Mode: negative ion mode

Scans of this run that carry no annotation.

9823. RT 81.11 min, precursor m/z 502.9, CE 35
peaks = [
    (444.8, 1.000),
    (442.8, 0.607),
    (316.8, 0.305),
    (318.8, 0.291),
    (444.1, 0.183),
    (445.8, 0.153),
    (261.0, 0.128),
    (258.8, 0.114),
    (458.8, 0.078),
    (280.9, 0.055)
]

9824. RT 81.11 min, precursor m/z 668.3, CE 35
peaks = [
    (608.6, 1.000),
    (610.7, 0.591),
    (447.0, 0.523),
    (262.1, 0.520),
    (611.7, 0.264),
    (609.7, 0.256),
    (465.1, 0.222),
    (626.1, 0.202),
    (405.1, 0.170),
    (448.0, 0.118),
    (244.0, 0.073),
    (202.1, 0.064),
    (304.0, 0.061),
    (627.3, 0.053)
]

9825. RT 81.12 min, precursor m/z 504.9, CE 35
peaks = [
    (444.7, 1.000),
    (446.7, 0.704),
    (318.8, 0.335),
    (260.7, 0.146),
    (445.7, 0.143),
    (320.8, 0.142),
    (447.8, 0.109),
    (458.8, 0.095),
    (316.9, 0.075),
    (282.8, 0.055),
    (460.8, 0.048),
    (262.9, 0.045)
]

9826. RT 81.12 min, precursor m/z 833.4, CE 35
peaks = [
    (599.3, 1.000),
    (600.3, 0.297),
    (589.8, 0.128),
    (775.0, 0.064)
]

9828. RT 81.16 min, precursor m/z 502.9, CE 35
peaks = [
    (444.8, 1.000),
    (442.7, 0.582),
    (318.8, 0.294),
    (316.8, 0.251),
    (443.9, 0.144),
    (260.8, 0.130),
    (445.8, 0.126),
    (258.8, 0.112),
    (458.7, 0.090),
    (456.7, 0.050),
    (280.9, 0.046)
]

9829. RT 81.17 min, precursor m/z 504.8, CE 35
peaks = [
    (444.8, 1.000),
    (446.8, 0.665),
    (318.8, 0.362),
    (446.0, 0.197),
    (260.8, 0.128),
    (320.9, 0.126),
    (447.8, 0.102),
    (458.7, 0.094),
    (262.8, 0.065),
    (316.9, 0.064),
    (460.7, 0.054),
    (282.8, 0.053)
]

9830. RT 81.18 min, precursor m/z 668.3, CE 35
peaks = [
    (608.7, 1.000),
    (447.0, 0.821),
    (610.7, 0.809),
    (262.1, 0.608),
    (611.8, 0.364),
    (609.7, 0.334),
    (405.1, 0.286),
    (465.1, 0.230),
    (448.0, 0.223),
    (626.1, 0.195),
    (244.1, 0.137),
    (303.9, 0.118),
    (202.1, 0.093),
    (627.2, 0.085),
    (477.9, 0.058),
    (466.1, 0.053),
    (304.9, 0.044)
]

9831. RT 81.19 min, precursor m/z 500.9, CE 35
peaks = [
    (442.8, 1.000),
    (316.8, 0.306),
    (443.8, 0.177),
    (258.8, 0.146),
    (444.8, 0.128),
    (456.8, 0.075),
    (280.8, 0.064)
]

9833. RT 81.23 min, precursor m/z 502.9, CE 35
peaks = [
    (444.8, 1.000),
    (442.8, 0.581),
    (318.8, 0.269),
    (316.8, 0.249),
    (445.8, 0.142),
    (260.9, 0.103),
    (258.9, 0.100),
    (458.7, 0.099),
    (443.8, 0.088),
    (280.8, 0.051),
    (318.0, 0.040)
]

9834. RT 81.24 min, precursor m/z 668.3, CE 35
peaks = [
    (608.7, 1.000),
    (610.6, 0.869),
    (447.0, 0.649),
    (262.1, 0.632),
    (609.7, 0.303),
    (611.7, 0.295),
    (465.2, 0.290),
    (405.0, 0.255),
    (626.1, 0.172),
    (448.0, 0.128),
    (263.2, 0.097),
    (202.0, 0.093),
    (303.9, 0.069),
    (627.2, 0.059),
    (623.4, 0.055),
    (650.2, 0.048),
    (321.8, 0.045),
    (402.5, 0.045)
]

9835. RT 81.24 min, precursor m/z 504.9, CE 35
peaks = [
    (444.8, 1.000),
    (446.8, 0.688),
    (318.8, 0.388),
    (445.8, 0.175),
    (320.9, 0.155),
    (260.8, 0.145),
    (447.8, 0.101),
    (458.7, 0.083),
    (460.8, 0.078),
    (282.9, 0.064),
    (316.8, 0.056),
    (262.8, 0.054)
]

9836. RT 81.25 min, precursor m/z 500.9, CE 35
peaks = [
    (442.7, 1.000),
    (316.9, 0.353),
    (444.8, 0.182),
    (443.8, 0.162),
    (258.8, 0.159),
    (456.7, 0.084),
    (318.8, 0.041)
]

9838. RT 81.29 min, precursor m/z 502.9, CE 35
peaks = [
    (444.8, 1.000),
    (442.8, 0.545),
    (318.8, 0.260),
    (316.7, 0.217),
    (445.7, 0.128),
    (260.9, 0.119),
    (443.9, 0.106),
    (258.8, 0.086),
    (458.7, 0.072),
    (456.7, 0.045),
    (280.8, 0.041)
]

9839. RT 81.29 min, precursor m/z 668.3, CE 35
peaks = [
    (608.6, 1.000),
    (610.8, 0.788),
    (447.1, 0.670),
    (262.1, 0.456),
    (611.8, 0.278),
    (609.7, 0.244),
    (465.1, 0.175),
    (405.1, 0.154),
    (202.0, 0.146),
    (626.2, 0.139),
    (448.0, 0.129),
    (243.9, 0.072),
    (446.3, 0.068),
    (304.0, 0.066),
    (623.6, 0.053),
    (263.1, 0.050),
    (504.8, 0.046),
    (627.3, 0.046)
]

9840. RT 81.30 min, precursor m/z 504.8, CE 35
peaks = [
    (444.8, 1.000),
    (446.8, 0.672),
    (318.8, 0.361),
    (445.8, 0.206),
    (260.7, 0.162),
    (320.8, 0.151),
    (447.8, 0.084),
    (458.7, 0.080),
    (262.9, 0.077),
    (316.9, 0.060),
    (460.7, 0.059),
    (282.8, 0.046)
]

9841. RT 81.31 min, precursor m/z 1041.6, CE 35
peaks = [
    (631.2, 1.000),
    (857.2, 0.910),
    (545.3, 0.043)
]

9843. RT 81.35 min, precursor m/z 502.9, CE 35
peaks = [
    (444.8, 1.000),
    (442.8, 0.584),
    (316.8, 0.251),
    (318.9, 0.245),
    (444.1, 0.130),
    (445.8, 0.120),
    (260.9, 0.111),
    (258.9, 0.092),
    (446.8, 0.082),
    (456.8, 0.070),
    (458.8, 0.054)
]

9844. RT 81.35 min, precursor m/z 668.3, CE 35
peaks = [
    (608.7, 1.000),
    (610.7, 0.625),
    (447.1, 0.530),
    (262.0, 0.438),
    (611.8, 0.261),
    (609.8, 0.253),
    (405.2, 0.205),
    (465.1, 0.177),
    (626.1, 0.152),
    (303.9, 0.098),
    (448.1, 0.078),
    (244.1, 0.075),
    (202.0, 0.068),
    (263.0, 0.043)
]

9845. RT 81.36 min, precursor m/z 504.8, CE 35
peaks = [
    (444.8, 1.000),
    (446.8, 0.653),
    (318.8, 0.327),
    (445.8, 0.173),
    (320.9, 0.139),
    (260.9, 0.127),
    (458.9, 0.094),
    (447.8, 0.093),
    (316.9, 0.065),
    (460.8, 0.053),
    (282.8, 0.052),
    (262.9, 0.051)
]

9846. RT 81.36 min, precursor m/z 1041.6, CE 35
peaks = [
    (631.3, 1.000),
    (857.2, 0.910),
    (587.4, 0.057),
    (545.3, 0.049)
]

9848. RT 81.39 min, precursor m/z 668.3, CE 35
peaks = [
    (608.7, 1.000),
    (610.7, 0.839),
    (447.0, 0.552),
    (262.0, 0.327),
    (611.6, 0.229),
    (609.6, 0.223),
    (405.1, 0.176),
    (626.1, 0.142),
    (465.1, 0.122),
    (304.0, 0.082),
    (448.0, 0.064),
    (466.2, 0.057),
    (243.9, 0.052),
    (263.2, 0.046)
]

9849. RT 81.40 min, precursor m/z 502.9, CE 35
peaks = [
    (444.8, 1.000),
    (442.7, 0.588),
    (318.9, 0.267),
    (316.9, 0.256),
    (445.7, 0.181),
    (443.9, 0.137),
    (260.8, 0.128),
    (258.8, 0.101),
    (458.7, 0.098),
    (280.8, 0.055),
    (282.9, 0.047),
    (446.8, 0.046),
    (456.8, 0.040)
]

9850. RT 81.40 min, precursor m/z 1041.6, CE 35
peaks = [
    (631.2, 1.000),
    (857.3, 0.959),
    (545.3, 0.052)
]

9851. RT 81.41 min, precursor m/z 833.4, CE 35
peaks = [
    (599.3, 1.000),
    (600.4, 0.335),
    (589.9, 0.090)
]

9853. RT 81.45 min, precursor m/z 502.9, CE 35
peaks = [
    (444.8, 1.000),
    (442.8, 0.525),
    (318.8, 0.257),
    (316.8, 0.253),
    (445.8, 0.143),
    (444.0, 0.126),
    (260.9, 0.100),
    (446.8, 0.095),
    (458.8, 0.082),
    (258.8, 0.077),
    (280.9, 0.056),
    (456.7, 0.052),
    (318.1, 0.046),
    (282.8, 0.042)
]

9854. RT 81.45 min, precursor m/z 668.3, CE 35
peaks = [
    (608.7, 1.000),
    (610.7, 0.827),
    (447.0, 0.566),
    (262.1, 0.507),
    (611.7, 0.342),
    (609.7, 0.289),
    (465.1, 0.165),
    (626.2, 0.153),
    (405.2, 0.110),
    (202.0, 0.102),
    (448.0, 0.096),
    (243.9, 0.075),
    (627.2, 0.069),
    (504.8, 0.057),
    (306.9, 0.053),
    (303.9, 0.047)
]

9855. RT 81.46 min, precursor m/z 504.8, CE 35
peaks = [
    (444.8, 1.000),
    (446.7, 0.583),
    (318.9, 0.316),
    (445.9, 0.155),
    (320.8, 0.145),
    (260.8, 0.129),
    (447.7, 0.089),
    (458.8, 0.083),
    (460.7, 0.060),
    (262.9, 0.058),
    (316.9, 0.054),
    (282.9, 0.045)
]

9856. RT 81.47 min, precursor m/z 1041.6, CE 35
peaks = [
    (631.3, 1.000),
    (857.4, 0.755),
    (856.8, 0.130),
    (545.1, 0.045)
]

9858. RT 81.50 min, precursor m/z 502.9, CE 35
peaks = [
    (444.8, 1.000),
    (442.8, 0.599),
    (316.8, 0.250),
    (318.9, 0.235),
    (445.7, 0.171),
    (443.7, 0.109),
    (260.9, 0.095),
    (258.9, 0.094),
    (458.8, 0.065),
    (280.8, 0.060),
    (456.8, 0.053)
]

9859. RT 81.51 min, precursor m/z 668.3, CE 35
peaks = [
    (608.7, 1.000),
    (610.7, 0.752),
    (447.0, 0.677),
    (262.0, 0.561),
    (611.7, 0.370),
    (609.7, 0.229),
    (626.2, 0.217),
    (465.2, 0.203),
    (405.1, 0.117),
    (448.1, 0.103),
    (304.1, 0.082),
    (244.0, 0.075),
    (202.1, 0.064),
    (627.2, 0.063),
    (622.6, 0.046),
    (406.2, 0.044)
]

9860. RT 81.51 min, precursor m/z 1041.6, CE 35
peaks = [
    (631.2, 1.000),
    (857.3, 0.851),
    (587.3, 0.071)
]

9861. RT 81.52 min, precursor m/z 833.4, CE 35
peaks = [
    (599.3, 1.000),
    (600.3, 0.220),
    (589.9, 0.086),
    (592.0, 0.041)
]

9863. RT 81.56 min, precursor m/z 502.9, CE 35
peaks = [
    (444.8, 1.000),
    (442.8, 0.512),
    (318.8, 0.256),
    (316.8, 0.213),
    (445.8, 0.130),
    (444.0, 0.116),
    (260.8, 0.099),
    (258.7, 0.092),
    (458.7, 0.082),
    (280.9, 0.046),
    (456.8, 0.042),
    (446.8, 0.040)
]

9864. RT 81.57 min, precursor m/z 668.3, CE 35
peaks = [
    (608.7, 1.000),
    (610.8, 0.911),
    (447.0, 0.818),
    (262.1, 0.551),
    (609.7, 0.331),
    (465.1, 0.301),
    (611.9, 0.212),
    (626.1, 0.197),
    (405.1, 0.192),
    (448.0, 0.127),
    (303.8, 0.076),
    (244.0, 0.066),
    (627.1, 0.061),
    (306.9, 0.056),
    (202.0, 0.052)
]

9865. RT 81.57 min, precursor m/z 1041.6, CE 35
peaks = [
    (631.1, 1.000),
    (857.2, 0.944),
    (545.2, 0.043)
]

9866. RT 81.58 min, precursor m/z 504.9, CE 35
peaks = [
    (444.8, 1.000),
    (446.7, 0.626),
    (318.9, 0.338),
    (445.8, 0.127),
    (320.9, 0.125),
    (260.9, 0.122),
    (447.8, 0.114),
    (458.8, 0.068),
    (316.9, 0.065),
    (460.8, 0.047),
    (262.8, 0.041)
]

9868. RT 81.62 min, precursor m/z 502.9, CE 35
peaks = [
    (444.8, 1.000),
    (442.7, 0.554),
    (316.7, 0.263),
    (318.8, 0.260),
    (445.7, 0.158),
    (443.9, 0.127),
    (260.8, 0.114),
    (258.8, 0.108),
    (458.8, 0.058),
    (280.8, 0.056),
    (446.7, 0.053),
    (456.7, 0.041)
]

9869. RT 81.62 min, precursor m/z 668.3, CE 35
peaks = [
    (608.7, 1.000),
    (610.7, 0.785),
    (447.0, 0.610),
    (262.0, 0.514),
    (611.8, 0.356),
    (609.7, 0.311),
    (465.0, 0.217),
    (626.2, 0.188),
    (405.1, 0.174),
    (447.9, 0.082),
    (244.1, 0.073),
    (202.1, 0.067),
    (399.0, 0.054),
    (406.2, 0.052)
]

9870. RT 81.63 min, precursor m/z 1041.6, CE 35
peaks = [
    (631.2, 1.000),
    (857.3, 0.976),
    (545.2, 0.050),
    (587.3, 0.047)
]

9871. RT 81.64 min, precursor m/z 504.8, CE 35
peaks = [
    (444.8, 1.000),
    (446.8, 0.627),
    (318.7, 0.360),
    (445.8, 0.163),
    (260.9, 0.139),
    (320.8, 0.139),
    (447.8, 0.117),
    (458.8, 0.070),
    (316.7, 0.060),
    (262.9, 0.048),
    (282.8, 0.047),
    (460.9, 0.040)
]

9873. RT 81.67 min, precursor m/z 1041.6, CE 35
peaks = [
    (631.2, 1.000),
    (857.3, 0.807),
    (545.2, 0.056),
    (587.3, 0.043)
]

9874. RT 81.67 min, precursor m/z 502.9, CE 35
peaks = [
    (444.7, 1.000),
    (442.8, 0.608),
    (318.9, 0.260),
    (316.9, 0.224),
    (445.8, 0.151),
    (258.9, 0.094),
    (260.8, 0.093),
    (443.8, 0.077),
    (458.8, 0.070),
    (456.7, 0.065),
    (280.8, 0.060),
    (282.9, 0.041)
]

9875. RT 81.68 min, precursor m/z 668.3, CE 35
peaks = [
    (608.7, 1.000),
    (610.7, 0.766),
    (447.0, 0.642),
    (262.1, 0.466),
    (611.6, 0.364),
    (465.0, 0.241),
    (405.1, 0.239),
    (609.6, 0.229),
    (626.0, 0.158),
    (448.0, 0.153),
    (202.0, 0.088),
    (304.0, 0.088),
    (627.2, 0.082),
    (244.0, 0.056),
    (399.1, 0.050),
    (466.3, 0.050),
    (406.1, 0.046),
    (262.9, 0.043)
]

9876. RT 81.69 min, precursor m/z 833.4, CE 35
peaks = [
    (599.3, 1.000),
    (600.3, 0.311),
    (589.9, 0.073)
]

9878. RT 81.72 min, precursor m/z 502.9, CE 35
peaks = [
    (444.8, 1.000),
    (442.8, 0.659),
    (318.8, 0.320),
    (316.8, 0.258),
    (445.7, 0.153),
    (258.7, 0.133),
    (260.9, 0.094),
    (446.7, 0.080),
    (458.7, 0.079),
    (443.8, 0.079)
]

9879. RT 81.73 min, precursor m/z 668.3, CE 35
peaks = [
    (608.6, 1.000),
    (610.7, 0.903),
    (447.1, 0.710),
    (262.1, 0.489),
    (611.7, 0.278),
    (405.1, 0.245),
    (609.7, 0.236),
    (626.0, 0.174),
    (465.0, 0.162),
    (448.1, 0.140),
    (202.0, 0.079),
    (304.2, 0.064),
    (244.1, 0.056),
    (466.1, 0.051),
    (303.5, 0.043)
]

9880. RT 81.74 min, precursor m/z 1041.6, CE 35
peaks = [
    (631.2, 1.000),
    (857.2, 0.968),
    (587.3, 0.051),
    (545.1, 0.041)
]

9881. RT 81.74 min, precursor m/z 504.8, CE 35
peaks = [
    (444.8, 1.000),
    (446.8, 0.660),
    (318.8, 0.345),
    (446.0, 0.217),
    (260.8, 0.145),
    (320.8, 0.127),
    (447.9, 0.103),
    (458.7, 0.073),
    (460.7, 0.072),
    (262.9, 0.059),
    (316.8, 0.049)
]

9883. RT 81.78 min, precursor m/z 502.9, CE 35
peaks = [
    (444.8, 1.000),
    (442.8, 0.528),
    (316.8, 0.272),
    (318.8, 0.260),
    (445.7, 0.147),
    (444.0, 0.133),
    (260.7, 0.121),
    (258.9, 0.108),
    (458.8, 0.075),
    (446.8, 0.053),
    (456.7, 0.045),
    (280.9, 0.043),
    (282.9, 0.041)
]

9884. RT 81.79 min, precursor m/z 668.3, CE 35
peaks = [
    (608.7, 1.000),
    (610.7, 0.837),
    (446.9, 0.677),
    (262.1, 0.553),
    (626.1, 0.323),
    (611.6, 0.307),
    (465.2, 0.206),
    (609.7, 0.180),
    (405.0, 0.172),
    (304.0, 0.130),
    (447.9, 0.116),
    (244.0, 0.086),
    (504.8, 0.056),
    (202.1, 0.055),
    (650.0, 0.045),
    (263.1, 0.044)
]

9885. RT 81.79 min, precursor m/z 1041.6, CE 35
peaks = [
    (631.3, 1.000),
    (857.3, 0.866),
    (587.4, 0.047),
    (545.2, 0.041)
]

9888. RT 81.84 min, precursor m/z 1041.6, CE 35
peaks = [
    (631.3, 1.000),
    (857.3, 0.936),
    (545.2, 0.050),
    (587.3, 0.046)
]

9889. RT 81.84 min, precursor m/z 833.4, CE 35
peaks = [
    (599.3, 1.000),
    (600.3, 0.254),
    (589.9, 0.065)
]

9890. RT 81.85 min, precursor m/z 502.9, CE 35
peaks = [
    (444.8, 1.000),
    (442.7, 0.578),
    (318.8, 0.264),
    (316.7, 0.231),
    (444.1, 0.203),
    (445.8, 0.143),
    (260.8, 0.118),
    (258.9, 0.105),
    (458.8, 0.074),
    (318.1, 0.050),
    (280.8, 0.049)
]

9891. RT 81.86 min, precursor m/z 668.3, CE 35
peaks = [
    (608.7, 1.000),
    (610.7, 0.826),
    (447.0, 0.684),
    (262.1, 0.516),
    (611.8, 0.416),
    (609.7, 0.240),
    (465.1, 0.222),
    (405.2, 0.200),
    (626.2, 0.188),
    (447.9, 0.116),
    (202.1, 0.094),
    (243.9, 0.090),
    (304.0, 0.061),
    (477.8, 0.044)
]

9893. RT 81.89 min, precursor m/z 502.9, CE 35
peaks = [
    (444.8, 1.000),
    (442.8, 0.556),
    (318.8, 0.290),
    (316.8, 0.243),
    (444.1, 0.154),
    (445.8, 0.154),
    (260.8, 0.126),
    (458.7, 0.109),
    (258.8, 0.087),
    (280.9, 0.056)
]

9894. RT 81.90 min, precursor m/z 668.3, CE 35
peaks = [
    (608.7, 1.000),
    (610.7, 0.642),
    (446.9, 0.543),
    (262.0, 0.432),
    (611.8, 0.295),
    (609.7, 0.285),
    (465.2, 0.177),
    (405.0, 0.154),
    (626.1, 0.147),
    (448.0, 0.088),
    (406.1, 0.050),
    (202.1, 0.048)
]

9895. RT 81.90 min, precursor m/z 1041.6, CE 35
peaks = [
    (857.3, 1.000),
    (631.2, 0.968),
    (545.3, 0.042)
]

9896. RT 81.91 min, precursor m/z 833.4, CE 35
peaks = [
    (599.3, 1.000),
    (600.4, 0.353),
    (589.8, 0.077)
]

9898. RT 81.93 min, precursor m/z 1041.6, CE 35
peaks = [
    (631.2, 1.000),
    (857.3, 0.899)
]
